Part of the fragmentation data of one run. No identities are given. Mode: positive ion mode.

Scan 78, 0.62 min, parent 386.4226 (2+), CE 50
```
56.9655 20.83
84.9603 100.00
102.9707 16.87
145.4888 18.66
287.9048 16.66
296.9101 79.25
297.4105 51.51
297.9090 68.36
305.9152 69.04
306.4158 36.40
306.9143 54.79
322.8911 16.58
331.8964 56.88
332.3968 37.92
332.8953 53.81
380.8976 75.73
381.8986 16.47
398.9088 20.84
```

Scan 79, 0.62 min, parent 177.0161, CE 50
```
100.0248 6.04
101.0234 4.74
120.9884 4.04
128.0194 5.22
129.9938 29.91
132.9644 6.85
138.0007 4.34
138.9990 100.00
141.0013 10.70
141.9696 16.19
141.9997 16.44
149.0081 7.23
150.0066 25.29
151.0049 35.35
```

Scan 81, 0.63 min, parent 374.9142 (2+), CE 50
```
56.9656 37.99
84.9603 100.00
214.9662 32.35
296.9101 71.34
297.4106 41.75
297.9092 57.18
305.9153 76.32
306.4157 49.93
306.9146 64.99
314.9026 21.92
323.9083 29.42
331.8970 57.81
332.3972 35.25
332.8954 54.59
334.8922 20.48
339.8853 24.84
340.8842 51.90
386.8910 30.10
```

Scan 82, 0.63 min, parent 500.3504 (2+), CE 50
```
84.9603 34.06
368.8805 30.35
386.8907 60.21
396.8753 100.00
414.8857 77.73
419.8434 38.87
420.3441 24.60
420.8404 29.74
441.8111 51.56
442.3115 34.77
442.8107 43.73
450.8170 84.03
451.3172 65.43
451.8146 95.80
452.3146 28.64
459.8226 32.76
460.3227 24.56
460.8210 37.50
```

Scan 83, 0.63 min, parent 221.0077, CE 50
```
56.9656 4.72
82.0144 43.16
100.0248 100.00
118.0352 30.47
179.9811 32.71
197.9917 37.08
214.9552 5.02
```

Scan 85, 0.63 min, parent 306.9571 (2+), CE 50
```
84.9603 20.64
128.0194 8.70
164.9205 100.00
202.9262 8.15
219.9477 25.02
220.4483 14.25
220.9467 17.31
228.9355 21.40
228.9530 11.45
229.4357 8.35
229.4535 8.82
229.9338 6.35
229.9518 9.55
231.4557 29.59
231.9561 19.08
232.4546 24.68
237.9406 22.96
238.4408 8.73
```

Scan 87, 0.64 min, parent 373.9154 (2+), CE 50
```
56.9656 22.01
74.9316 23.68
80.9485 42.97
84.9603 100.00
102.9706 21.67
217.5797 33.35
246.9446 29.61
248.9795 18.62
269.9438 21.78
270.9397 19.98
296.9102 37.06
305.9155 47.53
331.8963 36.99
333.3953 42.53
333.8939 48.73
339.8854 36.69
340.8840 25.98
386.8904 39.45
```

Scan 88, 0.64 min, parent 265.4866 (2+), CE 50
```
84.9603 55.52
102.9707 9.28
128.0195 4.73
190.9886 18.14
218.9835 56.84
219.9844 6.14
224.9398 7.07
231.9338 6.96
242.9505 100.00
250.9399 9.64
258.9279 7.79
259.9289 16.82
260.9253 9.09
260.9610 54.00
276.9388 5.99
277.9394 14.37
278.9353 9.45
380.8977 10.72
```

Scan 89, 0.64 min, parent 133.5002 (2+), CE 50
```
52.6931 4.54
56.9656 4.94
70.4311 4.50
74.9315 9.30
88.5170 15.73
92.9501 8.59
95.0496 5.31
102.0224 8.37
104.9082 100.00
119.8952 15.95
125.9923 4.79
128.4949 17.79
137.5001 46.70
139.0000 4.78
139.4971 5.09
150.9134 23.16
218.7964 25.21
218.8103 17.31
```

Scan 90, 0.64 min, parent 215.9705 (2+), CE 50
```
84.9603 100.00
95.0497 7.17
102.9707 19.57
105.0038 6.82
119.9879 7.62
128.0195 15.77
136.0011 7.58
137.9982 7.11
163.9946 10.93
164.9913 11.98
190.9886 6.56
191.9896 55.18
192.9861 62.50
210.9524 8.45
242.9509 9.11
258.9282 19.36
268.9070 7.35
276.9383 12.08
```

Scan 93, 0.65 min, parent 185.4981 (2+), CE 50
```
60.9512 5.11
61.9520 6.24
80.9484 100.00
84.9603 51.51
102.9708 10.05
102.9782 4.61
119.9879 25.02
120.9882 37.40
121.9854 19.08
137.9983 29.86
138.9986 48.85
139.9957 20.95
215.3371 40.45
```

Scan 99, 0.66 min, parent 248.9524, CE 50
```
72.0372 7.56
80.9484 100.00
81.9940 8.29
84.9603 33.50
119.0963 8.36
128.0194 16.66
161.1990 8.95
201.9241 13.44
204.7567 8.88
216.2735 36.72
220.9309 10.20
```

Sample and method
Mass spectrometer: Thermo Q Exactive HF hybrid Orbitrap
Study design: Particulate metabolites were measured in surface seawater near the Hawaiian coast during a volcanic eruption. Stations differ in impact from lava-driven upwelling, with one station inside a phytoplankton bloom and another oligotrophic. The study asks how community metabolism differs between them.
Run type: pooled QC
Sample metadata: material: Phytoplankton
Dataset: Kīlauea lava fuels phytoplankton bloom in the North Pacific Ocean - study of particulate metabolites
